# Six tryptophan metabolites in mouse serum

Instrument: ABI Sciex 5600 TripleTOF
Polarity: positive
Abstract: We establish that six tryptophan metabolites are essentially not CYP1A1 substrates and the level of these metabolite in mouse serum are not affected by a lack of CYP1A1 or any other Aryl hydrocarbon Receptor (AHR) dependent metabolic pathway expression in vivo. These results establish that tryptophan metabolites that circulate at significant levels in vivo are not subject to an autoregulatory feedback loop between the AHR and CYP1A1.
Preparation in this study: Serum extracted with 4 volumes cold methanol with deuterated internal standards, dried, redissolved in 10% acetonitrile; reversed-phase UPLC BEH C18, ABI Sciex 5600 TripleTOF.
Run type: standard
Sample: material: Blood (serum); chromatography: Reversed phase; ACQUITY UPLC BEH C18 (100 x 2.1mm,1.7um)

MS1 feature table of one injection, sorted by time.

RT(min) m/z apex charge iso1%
1.39 258.9967 1.4e2 - -
1.39 185.9233 1.3e2 - -
1.39 191.9538 1.2e2 - -
1.39 303.0235 1.1e2 - -
1.39 82.4938 1.1e2 - -
1.39 338.9891 1.0e2 - -
1.39 79.4996 9.9e1 - -
1.39 67.9948 9.5e1 - -
1.43 162.9732 1.3e3 - -
1.43 223.9432 1.3e3 - -
1.43 301.9572 1.2e3 1 18
1.43 329.1922 1.0e3 - -
1.43 130.0108 7.4e2 - -
1.43 258.9588 7.2e2 - -
1.43 146.9954 7.0e2 - -
1.43 273.9276 6.6e2 - -
1.43 179.0165 6.3e2 - -
1.43 230.9591 5.4e2 - -
1.43 129.5137 5.1e2 - -
1.43 180.9447 4.8e2 - -
1.43 413.2671 4.5e2 - -
1.43 133.9484 4.4e2 - -
1.43 329.1595 4.0e2 - -
1.43 389.2501 3.9e2 - -
1.43 351.9404 3.8e2 - -
1.43 371.2045 3.4e2 - -
1.43 255.9625 3.2e2 - -
1.43 310.9680 3.1e2 - -
1.43 297.9127 3.1e2 - -
1.43 58.9881 2.7e2 - -
1.43 145.4883 2.4e2 - -
1.43 308.9242 2.3e2 - -
1.43 138.9983 1.8e2 - -
1.43 165.9580 1.7e2 - -
1.43 147.9969 1.6e2 - -
1.47 325.9086 1.6e2 - -
1.47 331.8500 1.3e2 - -
1.47 295.8748 9.5e1 - -
1.47 180.9860 7.1e1 - -
1.51 228.0085 8.5e1 - -
1.51 297.0824 5.6e1 - -
1.55 281.9367 8.7e1 - -
1.55 336.1311 7.4e1 - -
1.59 95.0157 1.4e2 - -
1.59 157.9658 7.2e1 - -
1.59 100.9559 6.9e1 - -
1.59 115.0753 6.1e1 - -
1.63 371.1022 6.6e2 - -
1.63 355.0699 3.6e2 - -
1.63 112.0062 3.3e2 - -
1.63 139.9627 2.1e2 - -
1.63 179.9481 2.0e2 - -
1.63 373.0986 1.9e2 - -
1.63 341.0935 1.8e2 - -
1.63 68.9823 1.7e2 - -
1.63 98.9841 1.1e2 - -
1.63 161.0961 1.0e2 - -
1.63 344.1761 9.1e1 - -
1.67 258.2505 1.0e2 - -
1.67 100.9316 4.8e1 - -
1.70 66.0182 5.4e1 - -
1.70 52.0057 4.5e1 - -
1.70 97.0281 3.9e1 - -
1.74 158.1544 7.3e1 - -
1.74 94.9648 5.1e1 - -
1.78 129.0520 8.0e2 - -
1.78 194.1177 3.2e2 - -
1.78 445.1207 1.3e2 - -
1.78 316.1835 1.1e2 - -
1.78 293.1986 1.0e2 - -
1.78 247.8923 9.9e1 - -
1.78 425.3122 9.4e1 - -
1.78 87.0437 9.2e1 - -
1.78 205.0847 7.9e1 - -
1.78 81.9368 7.3e1 - -
1.78 171.1004 6.7e1 - -
1.78 129.9568 5.0e1 - -
1.78 231.9138 4.6e1 - -
1.82 373.2191 5.9e2 - -
1.82 195.9128 3.3e2 - -
1.82 131.9670 2.5e2 - -
1.82 316.1788 2.3e2 - -
1.82 154.9665 2.2e2 - -
1.82 281.0481 2.1e2 - -
1.82 269.1357 2.0e2 - -
1.82 140.9617 1.9e2 - -
1.82 313.9072 1.8e2 - -
1.82 239.2359 1.6e2 - -
1.82 272.8807 1.5e2 - -
1.82 275.1616 1.4e2 - -
1.82 226.9528 1.4e2 - -
1.82 186.9809 1.4e2 - -
1.82 237.8648 1.3e2 - -
1.82 271.1152 1.3e2 - -
1.82 68.9934 1.2e2 - -
1.82 101.0598 1.2e2 - -
1.82 161.9690 1.0e2 - -
1.82 467.3181 1.0e2 - -
1.82 201.0744 9.9e1 - -
1.82 414.2718 9.4e1 - -
